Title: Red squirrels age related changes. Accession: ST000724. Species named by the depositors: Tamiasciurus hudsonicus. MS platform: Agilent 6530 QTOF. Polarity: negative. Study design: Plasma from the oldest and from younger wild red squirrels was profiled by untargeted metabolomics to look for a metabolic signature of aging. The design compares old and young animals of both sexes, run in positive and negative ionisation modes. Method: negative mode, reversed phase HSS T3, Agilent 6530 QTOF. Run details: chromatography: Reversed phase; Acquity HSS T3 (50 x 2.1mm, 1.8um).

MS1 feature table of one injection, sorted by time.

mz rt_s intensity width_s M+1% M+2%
448.306 1128 2.9e3 5 27 -
497.276 1129 1.1e4 5 27 -
351.218 1129 1.0e4 6 24 -
257.176 1129 4.1e3 5 25 -
567.313 1129 6.5e3 5 30 11
242.951 1129 1.5e3 6 - -
514.285 1130 1.5e3 3 46 -
353.227 1130 1.8e3 5 - -
446.291 1131 9.7e3 5 28 -
343.249 1131 1.5e3 7 - -
527.191 1132 1.9e3 5 - -
325.083 1132 4.5e3 5 17 33
289.108 1132 3.7e3 5 16 -
357.092 1132 2.8e3 5 21 -
351.077 1132 1.9e3 5 - -
597.234 1132 1.5e3 5 34 -
335.111 1133 1.1e4 5 20 -
223.133 1133 2.8e3 5 - -
557.239 1133 2.3e3 4 38 -
565.301 1135 3.7e3 5 33 -
321.088 1136 1.7e3 4 - -
331.117 1136 4.6e3 5 19 -
253.084 1138 6.3e3 5 14 -
389.199 1139 1.6e3 7 - -
465.246 1139 4.2e3 4 23 -
387.195 1139 3.2e3 7 - -
351.218 1140 9.6e3 7 24 -
365.210 1140 6.2e3 7 22 46
397.219 1140 6.1e3 7 23 14
418.121 1140 2.2e3 6 38 47
353.233 1140 4.0e3 8 24 -
357.208 1140 2.6e3 9 29 -
266.103 1141 2.3e3 6 - -
624.340 1142 6.1e3 6 44 12
509.274 1142 4.7e3 5 - -
311.222 1142 2.1e3 5 - -
341.098 1143 2.8e3 6 - -
335.081 1143 2.4e3 5 21 -
334.052 1143 1.6e3 5 - -
333.207 1144 9.9e3 5 23 -
273.111 1144 7.2e3 5 19 -
161.133 1144 4.5e3 4 17 -
375.218 1144 2.4e3 11 22 -
531.310 1144 1.1e4 5 - -
627.285 1144 5.4e3 4 43 17
701.464 1144 4.5e3 4 49 -
369.184 1144 2.5e3 6 19 -
533.304 1145 5.2e3 6 27 -
609.329 1145 1.5e3 6 48 -
335.222 1145 7.0e3 7 24 -
532.296 1147 6.4e3 2 - -
522.261 1147 2.4e3 6 37 44
564.228 1147 1.7e3 4 - -
556.325 1149 1.8e3 5 32 -
421.157 1149 1.0e4 5 22 31
431.185 1149 8.7e3 4 24 -
323.163 1150 3.3e3 12 - -
479.265 1150 2.1e3 5 35 -
367.212 1151 2.4e3 7 - -
387.285 1152 1.6e3 5 - -
215.164 1152 1.5e3 4 - -
180.973 1153 2.9e3 251 - -
579.278 1153 2.5e3 6 - -
397.203 1153 1.5e3 6 - -
359.223 1154 1.8e3 5 - -
567.318 1155 7.6e3 5 40 -
397.207 1155 1.5e3 20 - -
646.318 1156 2.0e3 5 43 22
610.359 1156 2.2e3 4 50 -
239.070 1157 2.7e3 6 - -
269.175 1158 1.6e3 7 - -
238.079 1159 2.5e3 6 - -
285.126 1160 4.8e3 16 24 -
351.217 1160 4.2e3 5 - -
257.176 1161 5.9e3 5 19 -
359.224 1161 1.6e3 3 - -
510.254 1162 7.7e3 48 - -
367.214 1162 3.9e3 5 22 -
453.252 1162 2.0e3 6 - -
464.302 1162 6.3e3 5 - -
353.233 1162 3.9e3 6 26 -
254.623 1163 2.7e3 37 - -
610.359 1163 2.6e3 5 36 -
399.221 1164 5.9e3 17 - -
215.869 1165 1.4e3 11 - -
273.207 1166 2.1e3 4 23 -
242.947 1166 2.1e3 20 - -
411.221 1167 1.5e3 3 - -
400.224 1167 1.4e3 17 - -
351.218 1168 5.4e3 5 21 -
375.217 1168 1.6e3 8 29 -
391.285 1169 4.1e3 5 29 -
459.272 1169 1.9e3 5 40 -
523.329 1169 1.6e3 5 29 -
421.234 1170 1.6e3 8 - -
489.273 1171 2.5e3 5 20 -
528.264 1171 8.1e3 59 - -
431.264 1171 1.8e3 8 - -
257.819 1171 1.4e3 37 - -
583.310 1172 2.2e3 5 31 -
134.865 1172 1.7e3 22 - -
471.243 1172 5.3e3 17 - -
646.321 1172 2.5e3 5 47 15
631.294 1172 1.7e3 8 - -
337.236 1173 2.5e3 7 - -
173.926 1173 1.7e3 54 - -
219.847 1173 1.5e3 21 - -
281.175 1173 1.6e3 11 - -
556.326 1174 1.1e4 5 29 8
546.297 1174 1.9e3 5 30 40
281.172 1174 1.5e3 5 - -
248.961 1174 1.5e3 55 - -
641.355 1174 2.1e3 5 39 -
472.247 1174 1.5e3 16 - -
304.152 1175 1.9e3 8 - -
255.823 1175 1.6e3 41 - -
359.223 1175 9.0e3 13 30 -
529.268 1175 2.9e3 45 - -
205.840 1175 2.5e3 36 - -
207.836 1175 2.2e3 35 - -
427.213 1175 1.8e3 10 - -
119.907 1175 1.5e3 37 - -
493.245 1176 9.0e3 5 30 -
566.334 1176 2.7e3 4 34 -
519.226 1176 1.9e3 6 36 -
215.165 1177 1.1e4 4 15 -
681.347 1177 1.5e3 4 - -
580.325 1179 4.5e3 5 35 -
243.196 1180 1.7e3 6 - -
995.659 1181 2.5e3 3 60 43
604.207 1181 1.6e3 5 39 56
371.199 1183 3.2e3 7 22 30
403.210 1183 3.0e3 9 19 -
393.183 1183 1.5e3 4 - -
311.222 1184 4.1e3 5 26 -
498.931 1184 6.5e3 17 10 -
627.375 1184 3.6e3 5 44 -
347.168 1184 1.9e3 8 - -
459.271 1184 1.6e3 5 - -
242.946 1185 1.9e3 38 - -
134.865 1185 1.5e3 6 - -
351.217 1186 4.0e3 10 28 -
425.201 1186 2.4e3 11 - -
242.949 1186 1.9e3 8 - -
523.328 1186 4.0e3 5 43 -
163.897 1186 2.1e3 34 - -
716.268 1186 1.6e3 6 63 -
377.235 1187 5.9e3 5 29 13
243.196 1187 2.4e3 6 - -
513.298 1187 1.9e3 4 36 -
343.248 1187 1.8e3 7 - -
411.205 1188 3.8e3 5 29 21
333.206 1188 2.5e3 6 20 -
129.936 1188 1.5e3 47 - -
433.280 1189 4.3e3 5 21 -
277.145 1189 3.4e3 7 20 -
347.166 1189 2.0e3 9 - -
519.226 1190 3.2e3 11 31 -
495.296 1191 1.1e4 4 30 8
233.154 1191 4.3e3 5 22 -
239.165 1191 1.0e4 5 19 3
453.286 1192 3.3e3 5 29 -
614.237 1193 8.7e3 5 - -
637.227 1193 2.5e3 5 33 -
649.211 1193 2.5e3 5 42 42
353.232 1193 2.2e3 5 27 -
357.207 1193 1.4e3 5 - -
681.218 1193 1.4e3 5 29 -
613.231 1193 1.1e4 5 - -
649.206 1193 2.6e3 5 41 41
529.270 1195 1.6e3 6 - -
505.246 1195 2.9e3 5 33 16
433.259 1197 2.9e3 4 28 -
337.237 1198 4.2e3 6 26 -
624.339 1198 2.1e3 5 - -
367.200 1198 1.8e3 5 34 -
570.298 1199 4.2e3 5 34 43
648.315 1199 2.0e3 5 33 -
403.208 1199 2.0e3 5 - -
371.200 1199 2.2e3 6 31 -
812.475 1199 1.5e3 3 40 -
345.134 1200 7.9e3 5 24 -
413.123 1200 1.9e3 4 - -
815.567 1200 3.6e3 4 49 22
651.485 1201 4.8e3 4 41 14
611.289 1201 2.8e3 7 - -
239.125 1201 1.6e3 4 - -
604.204 1202 4.2e3 6 42 75
542.333 1202 2.7e3 7 44 13
640.181 1202 1.8e3 6 46 109
624.264 1202 1.8e3 4 58 -
495.294 1202 1.7e3 5 42 -
627.375 1203 1.8e3 5 42 -
641.354 1203 3.5e3 6 43 12
134.865 1204 1.5e3 8 - -
361.238 1205 4.9e3 10 25 -
519.225 1206 4.2e3 6 32 -
528.179 1207 4.5e3 5 39 -
359.222 1207 4.2e3 6 22 -
529.271 1207 1.4e3 10 - -
311.223 1208 5.9e3 5 27 8
403.211 1208 3.8e3 4 - -
371.199 1208 3.3e3 5 24 49
343.995 1208 1.6e3 371 - -
238.078 1209 3.0e3 57 - -
413.121 1209 5.3e3 2 - -
757.490 1210 4.5e3 5 55 20
613.375 1210 3.0e3 5 39 -
740.175 1210 2.7e3 3 - -
635.342 1210 2.4e3 4 - -
500.999 1210 1.7e3 3 - -
501.997 1210 1.6e3 2 - -
742.171 1210 1.4e3 2 - -
517.303 1211 2.7e3 5 - -
936.377 1211 1.8e3 3 87 -
417.060 1211 2.6e3 4 - -
798.423 1211 2.5e3 8 49 -
136.890 1211 1.7e3 13 - -
205.840 1212 2.8e3 37 - -
649.191 1212 1.7e3 9 - -
894.380 1212 1.4e3 7 - -
337.239 1212 3.5e3 4 - -
938.357 1212 3.2e3 7 - -
662.199 1212 2.8e3 7 47 -
199.805 1212 2.6e3 8 - -
449.020 1212 2.1e3 9 - -
407.014 1212 2.0e3 2 - -
697.236 1212 1.9e3 6 - -
615.388 1212 1.7e3 5 - -
945.383 1212 1.7e3 5 - -
887.368 1213 1.1e4 6 52 -
403.018 1213 1.1e4 10 - -
875.416 1213 1.0e4 6 53 -
695.248 1213 5.4e3 7 - -
205.160 1213 4.5e3 6 - -
593.254 1213 4.2e3 7 38 -
561.306 1213 4.1e3 6 39 -
953.395 1213 4.0e3 7 - -
636.232 1213 4.0e3 8 - -
646.239 1213 3.5e3 7 - -
855.418 1213 3.1e3 7 74 35
162.839 1213 3.0e3 47 - -
932.369 1213 2.9e3 6 58 -
432.050 1213 2.3e3 4 - -
457.211 1213 2.2e3 7 - -
375.106 1213 1.9e3 5 - -
899.369 1213 1.6e3 5 85 -
654.213 1213 1.6e3 8 - -
127.113 1213 1.1e4 6 12 -
918.388 1213 9.9e3 6 61 29
619.268 1213 9.6e3 5 37 -
121.030 1213 9.6e3 6 - -
405.015 1213 7.4e3 10 - -
147.009 1213 6.5e3 6 - -
627.375 1213 4.8e3 5 41 -
195.812 1213 4.4e3 8 - -
690.191 1213 4.4e3 6 39 39
464.079 1213 3.8e3 5 43 -
903.412 1213 3.7e3 7 - -
617.272 1213 3.2e3 6 39 -
904.399 1213 3.0e3 6 49 -
631.287 1213 2.3e3 5 - -
110.976 1213 2.1e3 21 - -
191.019 1213 1.7e3 7 - -
674.219 1213 1.6e3 4 - -
415.023 1213 1.5e3 5 - -
955.389 1213 1.4e3 7 - -
684.160 1214 1.0e4 7 32 -
448.016 1214 7.9e3 9 - -
647.197 1214 4.7e3 8 35 -
696.237 1214 3.8e3 8 - -
450.095 1214 2.9e3 7 - -
361.121 1214 1.8e3 5 - -
645.236 1214 8.1e3 5 - -
420.023 1214 4.2e3 8 - -
939.368 1214 2.4e3 9 - -
404.022 1214 2.2e3 7 - -
643.269 1214 1.8e3 10 - -
407.015 1214 1.6e3 7 - -
917.405 1214 1.5e3 5 - -
655.218 1214 1.4e3 10 - -
197.808 1215 4.6e3 9 - -
589.374 1215 3.9e3 5 43 -
160.842 1215 3.6e3 34 - -
657.200 1215 2.7e3 5 - -
954.397 1215 2.6e3 7 - -
976.347 1215 2.2e3 8 60 -
155.865 1215 1.5e3 14 - -
450.014 1215 5.3e3 8 - -
422.023 1215 3.7e3 9 - -
288.620 1215 2.6e3 52 - -
394.051 1215 2.0e3 8 - -
362.122 1215 1.6e3 14 - -
257.819 1216 4.6e3 9 - -
134.893 1216 4.2e3 26 - -
153.869 1216 2.2e3 12 - -
193.857 1216 2.2e3 10 - -
734.174 1216 1.6e3 4 - -
736.171 1216 1.6e3 3 - -
255.822 1216 5.0e3 10 - -
431.080 1216 3.3e3 9 - -
935.371 1216 3.3e3 6 56 55
637.234 1216 2.9e3 9 - -
417.060 1216 2.9e3 6 - -
191.861 1216 2.6e3 9 - -
497.999 1217 1.1e4 5 26 64
635.241 1217 6.0e3 6 - -
466.259 1217 2.0e3 6 - -
501.994 1217 1.9e3 5 - -
259.816 1217 1.7e3 10 - -
957.969 1217 1.5e3 36 - -
708.448 1217 1.4e3 4 66 -
645.256 1217 5.6e3 4 - -
836.472 1217 4.7e3 4 53 20
740.171 1217 2.6e3 5 48 45
512.269 1218 6.8e3 19 35 12
512.014 1218 3.6e3 5 31 69
207.836 1218 3.0e3 11 - -
343.995 1218 1.5e3 11 - -
373.134 1218 1.4e3 5 - -
307.191 1218 2.0e3 14 26 -
430.295 1218 1.5e3 5 - -
635.325 1219 2.5e3 18 39 -
472.066 1219 4.1e3 5 26 96
413.121 1219 4.0e3 9 25 -
829.339 1219 2.8e3 4 54 -
714.244 1219 1.7e3 7 55 69
911.490 1219 1.5e3 5 73 -
611.358 1220 6.7e3 5 36 13
407.098 1220 3.7e3 9 23 -
679.337 1220 2.5e3 3 42 -
672.294 1220 2.4e3 9 - -
437.289 1220 1.5e3 5 34 -
430.122 1220 4.1e3 6 - -
411.145 1220 3.0e3 3 39 -
673.316 1220 2.6e3 4 - -
391.284 1220 2.5e3 4 22 -
510.242 1220 2.4e3 3 - -
475.080 1220 1.5e3 5 - -
379.212 1221 7.2e3 5 21 -
283.191 1221 6.4e3 6 24 -
406.069 1221 2.9e3 10 - -
437.095 1221 2.4e3 3 - -
532.076 1221 1.7e3 6 - -
447.197 1221 1.9e3 3 - -
361.237 1222 3.2e3 12 24 -
335.220 1222 3.1e3 6 - -
225.066 1222 2.3e3 39 - -
238.077 1223 3.3e3 34 37 -
295.188 1223 2.4e3 8 - -
447.258 1223 2.2e3 5 - -
350.210 1224 8.1e3 6 22 -
281.140 1224 3.5e3 6 20 -
295.192 1224 2.1e3 7 - -
117.929 1224 1.5e3 74 - -
367.212 1224 1.5e3 6 - -
195.139 1224 5.0e3 4 - -
351.211 1225 1.9e3 5 - -
102.956 1226 2.0e3 7 - -
257.131 1226 5.3e3 5 17 39
481.281 1227 3.7e3 6 - -
233.861 1227 1.4e3 23 - -
604.326 1227 4.7e3 5 31 -
503.322 1228 4.3e3 5 34 11
508.263 1229 3.8e3 5 45 -
578.265 1229 2.8e3 5 38 -
377.244 1229 1.7e3 5 - -
748.440 1229 1.7e3 5 40 -
646.256 1229 1.4e3 5 - -
484.284 1230 1.0e4 5 31 33
506.266 1230 1.0e4 5 - -
548.233 1230 9.5e3 5 45 16
919.603 1230 7.7e3 4 63 21
584.282 1230 4.7e3 5 36 -
507.263 1230 3.5e3 5 - -
573.173 1230 2.6e3 4 - -
575.172 1230 1.9e3 5 56 -
547.229 1230 1.7e3 5 - -
495.266 1230 1.4e3 5 45 -
652.269 1231 1.6e3 6 29 -
495.260 1231 1.5e3 4 43 -
608.343 1231 5.8e3 5 34 15
335.222 1231 4.7e3 5 23 -
528.180 1231 4.1e3 6 38 -
528.252 1231 1.7e3 4 - -
119.908 1231 1.7e3 31 - -
528.176 1232 5.2e3 6 - -
405.229 1233 3.6e3 5 27 -
395.201 1233 1.8e3 5 38 -
173.926 1233 1.7e3 32 - -
144.923 1234 4.7e3 45 - -
224.564 1234 1.9e3 21 - -
215.869 1234 1.6e3 21 - -
716.269 1234 2.4e3 5 76 -
594.297 1235 1.5e3 8 - -
604.326 1235 7.5e3 7 32 -
443.256 1235 5.7e3 4 26 36
241.181 1235 2.7e3 5 - -
295.189 1235 2.3e3 9 - -
255.822 1235 1.5e3 17 - -
